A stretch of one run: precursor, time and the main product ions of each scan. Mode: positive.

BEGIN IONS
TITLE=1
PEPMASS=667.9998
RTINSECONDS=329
129.101 6
130.048 5
152.053 5
185.091 5
187.087 5
205.085 5
221.134 5
229.116 5
253.843 5
269.723 5
354.141 4
372.354 4
451.024 5
465.912 5
475.988 5
477.989 6
481.100 4
481.553 5
485.905 5
501.198 4
506.881 4
507.186 5
515.245 4
524.529 4
525.961 4
528.855 4
540.001 12
558.019 4
559.248 5
602.018 5
605.607 5
622.028 100
623.032 34
624.026 9
624.899 4
659.366 6
END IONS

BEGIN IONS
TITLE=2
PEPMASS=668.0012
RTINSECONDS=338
130.050 6
130.109 6
144.077 6
203.984 5
218.097 6
233.134 5
266.149 5
301.060 5
321.211 5
339.238 5
344.692 6
352.951 6
364.888 6
374.928 5
397.025 5
416.052 6
425.881 5
449.237 6
456.982 5
457.790 6
477.982 10
494.532 5
506.680 5
510.054 8
525.054 5
525.095 5
540.007 12
550.930 5
558.025 9
572.932 6
621.084 5
621.545 5
621.962 5
622.026 100
622.887 7
623.028 16
END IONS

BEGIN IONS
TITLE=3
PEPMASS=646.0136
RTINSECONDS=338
102.063 13
120.083 13
136.915 11
144.027 11
177.108 10
206.948 11
209.089 14
218.155 10
259.083 13
259.150 10
263.222 12
264.940 12
276.167 11
279.907 11
319.187 10
320.199 10
323.183 10
337.206 10
341.993 10
348.375 13
350.928 12
394.459 14
416.174 10
445.457 16
469.653 11
491.708 11
491.840 14
512.488 12
538.302 13
540.012 11
542.053 15
553.343 11
578.271 12
606.292 11
644.008 100
644.240 12
END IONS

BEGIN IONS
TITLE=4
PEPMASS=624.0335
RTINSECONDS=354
393.970 2
455.987 2
475.993 2
477.989 4
540.006 13
541.008 2
558.017 4
622.028 100
624.033 3
END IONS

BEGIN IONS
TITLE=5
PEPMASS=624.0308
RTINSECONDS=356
331.954 2
393.969 3
413.976 2
455.986 3
475.992 3
477.989 5
540.005 12
558.015 4
622.029 100
624.030 2
END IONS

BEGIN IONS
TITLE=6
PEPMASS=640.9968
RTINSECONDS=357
102.067 33
125.114 28
140.997 26
144.077 36
155.102 35
175.106 30
177.114 26
181.119 27
186.934 33
207.016 29
221.140 29
255.985 35
286.135 32
290.002 37
320.028 26
328.849 28
360.249 27
366.921 37
397.695 30
397.727 27
399.945 28
422.388 29
439.529 32
448.925 32
450.740 32
474.006 29
479.974 30
524.479 33
533.768 31
565.250 37
581.995 56
602.017 100
602.843 30
603.033 36
615.980 28
631.068 36
END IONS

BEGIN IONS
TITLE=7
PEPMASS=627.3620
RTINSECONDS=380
124.081 38
131.070 25
131.107 17
133.084 100
137.062 17
144.080 33
146.017 19
146.095 32
155.102 17
166.090 40
177.110 41
188.095 17
210.117 24
215.860 18
221.134 20
226.101 17
233.064 32
240.114 17
262.121 19
303.142 18
416.960 19
460.743 20
469.761 23
471.509 17
477.992 19
492.931 17
497.928 17
540.800 18
549.272 17
569.973 18
604.335 25
613.327 29
622.025 21
624.029 90
625.035 49
END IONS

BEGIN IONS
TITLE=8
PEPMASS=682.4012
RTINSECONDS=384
93.051 14
102.067 15
105.069 12
129.101 20
133.085 32
137.063 12
139.033 12
151.054 15
155.095 24
159.088 12
177.110 16
181.060 12
188.096 13
210.118 14
225.049 12
265.105 12
281.889 14
329.966 12
368.184 16
374.000 12
395.907 12
410.195 13
417.999 12
419.213 13
455.974 15
474.539 13
484.414 12
514.852 22
534.757 12
539.919 12
575.862 15
613.349 13
622.029 100
623.029 25
625.615 13
667.877 13
END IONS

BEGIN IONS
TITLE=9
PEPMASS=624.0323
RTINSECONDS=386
393.969 2
415.973 2
475.993 3
477.988 5
540.006 11
558.017 4
622.029 100
624.032 3
END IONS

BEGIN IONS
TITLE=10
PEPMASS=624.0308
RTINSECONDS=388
393.971 2
455.985 3
475.992 3
477.987 4
540.006 12
558.015 4
622.029 100
624.029 3
END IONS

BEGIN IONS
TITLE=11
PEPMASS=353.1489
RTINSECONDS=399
91.054 12
108.013 7
108.033 7
120.085 6
124.016 7
150.001 8
158.992 8
165.943 9
179.180 8
184.047 6
184.945 9
185.045 17
197.904 7
200.948 7
204.060 7
214.916 8
215.056 6
220.978 7
231.911 6
237.117 6
239.944 6
246.909 7
248.049 7
252.191 9
254.996 7
255.921 6
261.081 11
262.089 32
263.087 6
294.071 6
295.081 6
297.984 7
331.218 6
332.204 6
339.234 6
353.145 100
END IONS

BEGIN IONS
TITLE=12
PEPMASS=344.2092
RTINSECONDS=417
111.962 8
113.967 8
119.004 9
123.008 10
147.966 7
155.082 11
163.069 7
163.980 8
168.984 8
173.999 10
176.941 10
183.994 8
184.945 8
189.022 11
195.137 10
206.035 10
216.932 11
220.880 8
227.973 8
231.078 9
240.229 14
240.966 9
241.946 8
247.955 9
254.942 9
255.893 8
261.858 7
270.911 8
283.133 7
288.162 8
319.181 9
328.181 21
329.185 8
338.919 10
340.243 8
344.207 100
END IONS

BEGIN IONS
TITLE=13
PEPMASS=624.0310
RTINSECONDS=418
393.970 2
413.977 2
455.986 3
475.992 3
477.989 5
540.005 13
558.015 4
622.028 100
624.031 3
END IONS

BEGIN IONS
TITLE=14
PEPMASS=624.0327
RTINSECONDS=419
393.972 3
415.970 2
455.987 3
475.993 3
477.987 5
540.006 12
558.013 5
622.029 100
624.031 3
END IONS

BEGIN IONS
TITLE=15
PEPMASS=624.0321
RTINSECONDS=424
393.971 4
413.975 2
455.985 3
475.994 3
477.988 5
540.005 14
541.009 2
558.016 4
622.028 100
624.031 3
END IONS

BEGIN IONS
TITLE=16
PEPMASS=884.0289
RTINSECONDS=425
102.055 27
120.079 100
127.045 19
129.102 49
136.074 21
186.124 24
199.072 15
213.088 19
215.138 33
216.097 29
226.116 16
234.130 15
242.146 17
243.141 18
249.126 17
259.105 15
277.114 19
286.141 18
355.232 19
356.146 18
370.193 16
420.239 17
573.869 16
627.037 16
630.412 16
630.935 15
660.430 16
698.399 27
712.328 20
716.440 40
716.942 17
773.485 15
823.499 18
824.501 16
840.392 17
841.423 15
END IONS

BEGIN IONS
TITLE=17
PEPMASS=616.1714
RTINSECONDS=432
103.004 20
154.006 12
192.077 14
229.149 14
277.068 12
292.210 18
314.191 12
329.225 12
331.954 14
337.199 13
339.225 19
342.265 12
365.999 14
372.838 14
376.699 14
379.822 12
383.325 12
389.047 13
393.969 12
394.740 14
408.922 14
444.962 13
481.025 13
481.768 15
487.002 19
492.485 13
498.147 26
501.938 12
540.001 23
555.165 23
557.162 74
558.166 34
571.205 13
582.005 12
601.906 14
616.175 100
END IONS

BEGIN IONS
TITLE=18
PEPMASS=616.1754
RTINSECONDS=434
115.963 7
128.988 7
156.082 6
183.907 8
227.009 6
227.138 8
245.071 7
247.936 8
283.053 6
298.142 7
313.000 7
313.172 7
321.204 7
385.831 7
387.083 9
387.463 6
393.859 7
395.844 7
399.005 6
414.078 7
415.026 6
416.889 8
469.752 6
475.978 6
489.927 6
531.967 6
541.081 6
555.167 8
556.179 7
557.165 33
558.003 6
558.156 15
559.168 9
602.044 8
614.194 7
616.175 100
END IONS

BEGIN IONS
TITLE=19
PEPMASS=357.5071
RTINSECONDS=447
105.071 34
115.072 32
115.971 32
121.994 38
133.102 37
137.025 43
137.132 35
157.904 30
165.884 42
177.993 37
187.918 35
194.098 41
201.106 45
204.843 40
210.955 32
218.997 32
223.128 35
230.957 44
233.946 51
235.113 32
237.138 35
238.046 40
238.071 45
238.151 34
239.027 31
249.062 32
267.124 34
269.929 32
276.991 34
294.917 40
312.971 35
319.200 31
331.964 34
337.250 32
342.194 100
343.193 62
END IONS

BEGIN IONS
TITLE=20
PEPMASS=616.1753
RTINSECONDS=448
125.031 12
141.099 11
167.019 11
224.169 10
274.760 14
274.994 11
279.940 11
330.780 10
335.177 13
351.961 13
354.176 10
391.863 11
393.981 10
395.880 10
401.925 13
409.909 12
425.885 11
429.903 12
438.208 12
450.309 11
451.209 12
455.999 14
471.189 11
476.002 14
480.235 11
481.313 10
485.334 11
498.866 11
555.170 11
557.155 40
557.987 11
558.167 11
569.061 10
610.161 11
614.182 15
616.172 100
END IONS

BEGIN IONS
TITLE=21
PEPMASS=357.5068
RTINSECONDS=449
138.956 44
149.977 44
155.139 44
170.883 47
172.942 47
173.089 42
177.935 45
179.953 43
181.052 55
188.923 58
190.956 49
198.866 48
203.915 47
204.940 47
221.916 44
222.014 43
224.205 51
225.046 44
226.934 62
228.922 46
229.089 42
229.948 47
236.853 67
239.005 42
247.901 48
247.930 50
248.161 55
261.929 44
268.159 42
270.907 47
275.939 42
289.928 61
314.173 67
323.226 42
334.864 64
342.197 100
END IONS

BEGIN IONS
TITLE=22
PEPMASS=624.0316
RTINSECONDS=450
393.970 3
455.985 2
475.993 2
477.988 4
540.005 11
558.016 4
622.029 100
624.030 3
END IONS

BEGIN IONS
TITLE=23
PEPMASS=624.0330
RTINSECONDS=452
393.971 4
415.973 2
455.986 2
475.993 3
477.989 5
540.006 14
558.015 4
622.029 100
624.032 2
END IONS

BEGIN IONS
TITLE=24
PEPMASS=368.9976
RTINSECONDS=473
120.977 39
129.042 32
201.092 34
229.926 45
245.937 39
247.934 82
249.980 32
252.928 32
256.947 32
265.951 36
268.260 45
295.937 37
307.001 32
309.989 35
313.935 43
323.233 32
328.211 35
351.961 32
354.928 34
355.952 40
356.210 100
END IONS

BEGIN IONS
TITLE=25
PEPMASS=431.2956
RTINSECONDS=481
134.068 3
135.080 4
137.930 4
154.894 3
164.914 4
176.021 4
183.071 4
188.920 4
194.084 5
195.955 4
200.038 5
214.867 4
233.034 4
234.967 3
234.991 4
261.233 4
262.890 3
285.865 3
286.926 4
290.888 4
294.053 4
299.009 3
305.009 4
311.695 5
312.000 4
312.911 4
318.939 3
329.984 4
330.906 3
341.235 4
368.000 5
378.826 4
410.832 4
411.199 4
429.255 4
431.295 100
END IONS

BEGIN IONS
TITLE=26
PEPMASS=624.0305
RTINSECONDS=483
393.970 4
455.987 2
475.993 3
477.989 5
540.006 13
558.016 5
622.028 100
624.033 3
END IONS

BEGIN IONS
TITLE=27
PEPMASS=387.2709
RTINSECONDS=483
98.986 8
113.990 8
140.030 8
147.900 7
164.927 6
175.014 7
178.889 7
186.026 7
201.081 9
203.038 6
214.919 9
228.971 8
230.108 8
232.903 7
240.028 8
242.891 6
247.134 6
263.003 7
265.870 8
267.059 6
277.963 7
279.105 8
280.990 7
290.928 7
293.071 8
294.838 8
307.901 6
316.116 7
321.211 7
322.210 6
328.186 8
341.234 7
343.197 9
353.950 7
385.307 9
387.270 100
END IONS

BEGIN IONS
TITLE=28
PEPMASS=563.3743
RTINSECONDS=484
144.962 2
155.027 2
158.955 2
173.175 2
207.102 2
215.983 2
235.795 3
236.936 3
262.938 2
271.950 2
295.160 3
335.834 2
338.930 2
352.099 2
358.239 3
358.808 2
361.898 2
366.243 2
380.397 2
391.020 2
393.910 2
398.152 3
399.933 2
411.231 3
412.439 2
415.849 2
424.428 2
429.041 2
441.154 2
443.209 2
462.961 2
475.016 2
475.909 3
493.011 2
512.944 2
563.373 100
END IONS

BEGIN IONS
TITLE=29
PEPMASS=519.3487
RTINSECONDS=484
122.979 3
136.920 4
146.984 4
152.066 3
163.025 3
171.024 3
184.073 11
205.202 3
228.947 3
229.035 4
267.977 3
282.845 3
283.928 4
295.020 3
296.875 3
324.400 3
329.742 3
335.353 3
342.103 3
359.298 3
359.929 3
369.189 3
370.191 4
384.085 4
387.318 3
405.973 3
422.070 3
423.064 3
431.770 3
434.782 3
437.184 3
441.171 3
449.065 3
456.225 3
499.274 3
519.348 100
END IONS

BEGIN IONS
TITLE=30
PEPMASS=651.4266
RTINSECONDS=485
134.925 3
188.918 3
194.120 3
215.156 3
250.922 3
255.867 3
256.128 3
272.913 2
277.966 2
280.974 3
284.978 3
337.181 3
346.909 3
347.384 2
356.892 3
381.772 2
408.331 3
415.289 2
436.019 2
441.384 3
460.793 2
462.358 3
473.789 2
492.574 3
510.935 3
529.894 4
530.004 3
539.286 2
545.525 3
550.916 3
557.668 2
560.529 3
563.289 3
566.387 3
618.364 2
651.428 100
END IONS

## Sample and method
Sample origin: Homo sapiens
MS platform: maXis
Material: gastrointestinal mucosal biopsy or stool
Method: aqueous extract, maXis
Title: Human dataset
Keywords: Human, Gastrointestinal tract
